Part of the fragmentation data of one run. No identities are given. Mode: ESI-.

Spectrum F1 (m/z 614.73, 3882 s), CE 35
above 25% of base peak	316.123, 397.018, 459.443, 524.182, 528.008, 543.358, 568.637, 578.279, 581.833, 596.216

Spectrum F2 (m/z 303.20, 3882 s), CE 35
above 25% of base peak	285.187
below 5%	257.123

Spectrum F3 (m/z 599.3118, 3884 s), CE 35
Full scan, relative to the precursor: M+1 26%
above 25% of base peak	240.964, 284.326, 315.117, 419.433
5-25%	222.941, 316.130, 554.153, 563.577, 564.293, 582.317

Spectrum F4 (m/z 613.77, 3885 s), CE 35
above 25% of base peak	293.971, 401.221, 459.143, 468.673, 478.404, 487.536, 529.198, 567.532, 572.667, 595.519

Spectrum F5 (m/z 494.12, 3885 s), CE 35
above 25% of base peak	456.311, 457.248, 458.149
5-25%	398.392, 403.401, 450.223, 455.275, 476.221
below 5%	439.800, 466.916

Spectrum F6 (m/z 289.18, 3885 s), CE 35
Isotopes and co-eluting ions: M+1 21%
above 25% of base peak	271.242

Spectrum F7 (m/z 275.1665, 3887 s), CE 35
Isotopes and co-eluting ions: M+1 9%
above 25% of base peak	257.239

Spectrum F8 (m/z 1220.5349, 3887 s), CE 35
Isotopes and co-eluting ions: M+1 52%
above 25% of base peak	553.360, 929.465, 1162.398
5-25%	936.825, 1167.738
below 5%	1176.983

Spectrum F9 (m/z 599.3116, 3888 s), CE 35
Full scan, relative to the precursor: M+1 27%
above 25% of base peak	240.995, 283.284, 315.125, 419.276
5-25%	316.020, 420.216, 437.760, 559.007, 564.141
below 5%	255.174

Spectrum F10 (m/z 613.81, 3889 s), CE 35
above 25% of base peak	533.950, 567.892, 595.408
5-25%	255.261, 392.932, 408.055, 453.420, 496.955, 517.063, 565.985

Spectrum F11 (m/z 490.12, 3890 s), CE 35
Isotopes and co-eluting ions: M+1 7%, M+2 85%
above 25% of base peak	454.248

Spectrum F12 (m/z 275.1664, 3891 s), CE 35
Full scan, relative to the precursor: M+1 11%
above 25% of base peak	257.172

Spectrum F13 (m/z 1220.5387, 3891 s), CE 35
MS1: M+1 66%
above 25% of base peak	597.369, 929.590, 1176.817
5-25%	750.148, 914.095, 1082.332, 1124.543, 1158.563, 1162.703, 1210.025

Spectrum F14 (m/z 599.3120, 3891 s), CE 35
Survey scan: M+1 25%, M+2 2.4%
above 25% of base peak	240.995, 283.226, 284.344, 419.325
5-25%	315.175, 316.061, 420.125, 564.335, 581.229, 583.001

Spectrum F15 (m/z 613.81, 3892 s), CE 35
above 25% of base peak	390.272, 439.519, 526.965, 529.957, 539.095, 549.682, 568.164, 576.973, 577.795, 581.414

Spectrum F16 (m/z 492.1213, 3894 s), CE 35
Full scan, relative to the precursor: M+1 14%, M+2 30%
above 25% of base peak	454.141, 456.236
5-25%	445.285, 455.162
below 5%	407.004, 446.344, 457.232, 473.278

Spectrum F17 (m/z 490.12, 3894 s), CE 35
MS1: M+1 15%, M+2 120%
above 25% of base peak	454.242

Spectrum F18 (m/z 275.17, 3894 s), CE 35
above 25% of base peak	257.232
below 5%	259.271

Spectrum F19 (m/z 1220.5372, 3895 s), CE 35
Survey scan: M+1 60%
above 25% of base peak	597.017, 716.116, 929.565, 1070.137, 1176.612
5-25%	928.860, 1133.436

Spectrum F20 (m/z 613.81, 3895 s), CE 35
above 25% of base peak	517.178, 529.215, 555.202, 566.908, 570.119, 577.205, 584.035, 595.293, 596.377, 604.041

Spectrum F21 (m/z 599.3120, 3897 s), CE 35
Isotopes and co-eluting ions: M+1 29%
above 25% of base peak	241.031, 283.318, 419.337
5-25%	315.168, 333.117, 564.133, 581.055
below 5%	540.146, 581.837

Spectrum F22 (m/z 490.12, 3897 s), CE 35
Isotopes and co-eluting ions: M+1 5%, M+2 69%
above 25% of base peak	454.193
below 5%	444.275, 452.330

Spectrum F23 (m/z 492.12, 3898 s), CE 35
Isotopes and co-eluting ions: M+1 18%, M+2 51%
above 25% of base peak	454.210, 455.212, 456.296
5-25%	445.313, 446.405, 474.384

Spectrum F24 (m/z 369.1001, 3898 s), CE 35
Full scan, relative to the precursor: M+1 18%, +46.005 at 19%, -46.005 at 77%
above 25% of base peak	323.132
5-25%	333.194, 350.136, 351.293
below 5%	325.196, 342.253, 353.372

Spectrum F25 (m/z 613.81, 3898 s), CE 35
above 25% of base peak	367.088, 399.313, 440.243, 476.488, 567.390, 569.212, 578.040, 585.938
5-25%	482.973, 591.624

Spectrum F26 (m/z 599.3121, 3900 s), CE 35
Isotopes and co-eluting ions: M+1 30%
above 25% of base peak	241.050, 283.305, 315.037, 419.356
below 5%	223.096, 581.337

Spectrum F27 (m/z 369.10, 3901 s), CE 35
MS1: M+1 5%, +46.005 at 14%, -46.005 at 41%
above 25% of base peak	323.229
5-25%	350.718, 351.419
below 5%	325.146

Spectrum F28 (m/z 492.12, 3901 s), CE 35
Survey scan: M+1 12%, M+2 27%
above 25% of base peak	454.214, 456.239
5-25%	445.503, 446.375, 455.263
below 5%	457.187

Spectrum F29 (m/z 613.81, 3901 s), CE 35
above 25% of base peak	477.180, 483.191, 545.147, 567.335, 604.376
5-25%	525.441, 568.054, 569.699, 577.348, 595.389

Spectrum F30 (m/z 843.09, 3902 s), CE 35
above 25% of base peak	245.809, 693.310, 799.515, 805.426
5-25%	754.799, 797.264

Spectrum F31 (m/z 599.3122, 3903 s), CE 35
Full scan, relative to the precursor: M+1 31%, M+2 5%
above 25% of base peak	241.012, 283.332, 419.376
5-25%	315.128, 524.042, 581.255

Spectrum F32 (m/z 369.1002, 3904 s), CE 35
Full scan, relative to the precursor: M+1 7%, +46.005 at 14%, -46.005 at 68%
above 25% of base peak	323.105
5-25%	333.232, 350.336, 351.341

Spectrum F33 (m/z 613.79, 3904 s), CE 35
above 25% of base peak	517.461, 534.239, 537.356, 567.751, 578.126, 595.786
5-25%	404.496, 465.385, 539.311, 596.409

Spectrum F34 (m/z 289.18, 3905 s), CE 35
above 25% of base peak	271.197
below 5%	273.266

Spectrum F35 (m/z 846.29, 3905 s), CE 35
above 25% of base peak	566.959, 622.891, 637.778, 668.346, 669.015, 745.175, 758.502, 784.981
5-25%	545.290, 597.452

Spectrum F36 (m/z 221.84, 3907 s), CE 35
above 25% of base peak	203.798
5-25%	130.964, 177.107, 191.957, 193.204
below 5%	186.797, 194.215

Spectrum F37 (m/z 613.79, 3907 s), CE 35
above 25% of base peak	509.346, 567.047, 578.342, 595.086, 595.872
5-25%	356.103, 564.771, 569.528, 575.380, 596.841

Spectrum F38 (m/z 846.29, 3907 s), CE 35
above 25% of base peak	607.359, 668.299, 668.948, 703.976, 705.467, 745.135, 759.588, 816.323, 824.967
5-25%	784.730

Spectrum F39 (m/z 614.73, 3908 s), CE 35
above 25% of base peak	316.056, 406.059, 502.286, 534.642, 557.705, 568.136, 569.428, 570.503, 579.878, 596.668

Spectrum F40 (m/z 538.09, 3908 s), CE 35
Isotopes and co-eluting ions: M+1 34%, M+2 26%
above 25% of base peak	484.557, 500.130, 502.156, 519.611, 520.523
5-25%	258.796, 259.824, 442.233, 471.153, 491.439

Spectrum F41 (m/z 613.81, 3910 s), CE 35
above 25% of base peak	259.915, 400.943, 554.996, 567.445, 569.236, 569.978, 585.874, 592.960, 595.199, 603.432

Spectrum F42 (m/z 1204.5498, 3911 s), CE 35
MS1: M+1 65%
above 25% of base peak	913.422, 1156.444, 1186.400
5-25%	581.440, 834.381, 1142.511, 1160.378
below 5%	869.240, 1130.930, 1168.221

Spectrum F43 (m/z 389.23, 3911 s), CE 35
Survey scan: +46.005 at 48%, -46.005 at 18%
above 25% of base peak	343.223, 353.234, 371.314
5-25%	233.117, 247.055, 267.139, 281.128, 289.267, 293.068, 325.364

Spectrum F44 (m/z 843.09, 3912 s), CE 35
above 25% of base peak	352.096, 654.053, 667.169, 670.210, 696.033, 758.776, 767.073, 768.018, 796.914, 825.356

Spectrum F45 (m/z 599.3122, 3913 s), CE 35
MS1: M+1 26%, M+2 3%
above 25% of base peak	241.109, 284.253, 315.202, 419.418
5-25%	223.052, 297.101, 316.252, 420.379, 564.264, 581.509

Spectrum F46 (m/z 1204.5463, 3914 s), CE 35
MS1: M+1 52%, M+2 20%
above 25% of base peak	581.287, 913.548, 1160.536
below 5%	511.271, 537.652

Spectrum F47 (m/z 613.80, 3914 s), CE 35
above 25% of base peak	453.141, 457.535, 477.336, 497.587, 503.937, 525.309, 540.083, 568.389, 570.714, 599.389

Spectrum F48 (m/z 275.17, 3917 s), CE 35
above 25% of base peak	257.176

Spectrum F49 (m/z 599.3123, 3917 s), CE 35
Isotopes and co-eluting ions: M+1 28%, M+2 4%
above 25% of base peak	241.049, 284.355, 315.239, 419.325
5-25%	241.965, 316.171, 420.321, 556.926, 581.453, 582.435

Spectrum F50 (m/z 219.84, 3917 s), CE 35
above 25% of base peak	201.963
5-25%	203.054
below 5%	171.072, 175.104, 176.054

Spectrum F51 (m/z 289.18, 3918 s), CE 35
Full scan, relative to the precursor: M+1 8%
above 25% of base peak	271.204

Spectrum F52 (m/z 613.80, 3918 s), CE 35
above 25% of base peak	461.552, 524.069, 546.792, 567.869, 595.319
5-25%	347.226, 368.377, 516.387, 551.203, 584.206

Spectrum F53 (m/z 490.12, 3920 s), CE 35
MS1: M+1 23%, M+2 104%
above 25% of base peak	454.306
below 5%	451.686, 455.288

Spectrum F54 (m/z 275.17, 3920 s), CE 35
above 25% of base peak	257.250

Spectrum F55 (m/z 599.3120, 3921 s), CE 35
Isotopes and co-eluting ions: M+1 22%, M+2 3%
above 25% of base peak	241.073, 283.254, 315.177, 419.419
5-25%	316.303, 420.334, 581.711, 582.548
below 5%	241.963, 333.266

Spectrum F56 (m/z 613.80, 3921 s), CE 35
above 25% of base peak	198.855, 404.816, 505.096, 518.237, 523.759, 552.188, 553.012, 554.923, 574.863, 577.311

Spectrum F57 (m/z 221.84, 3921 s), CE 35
above 25% of base peak	130.973, 177.181, 178.124, 178.919, 204.806
5-25%	113.055, 161.943, 162.843, 183.832, 192.056

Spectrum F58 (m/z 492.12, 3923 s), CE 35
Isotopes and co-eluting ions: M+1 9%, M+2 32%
above 25% of base peak	454.282, 455.282, 456.321
5-25%	445.359
below 5%	420.083, 446.373

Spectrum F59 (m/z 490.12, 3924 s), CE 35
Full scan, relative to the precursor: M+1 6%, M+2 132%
above 25% of base peak	454.320
5-25%	452.431

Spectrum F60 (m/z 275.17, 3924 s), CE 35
above 25% of base peak	257.159

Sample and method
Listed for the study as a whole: food metagenome, blank sample
Mass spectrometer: LTQ-FT (Thermo Fisher Scientific)
Sample: organism: food metagenome; food: Liquid milk
Project: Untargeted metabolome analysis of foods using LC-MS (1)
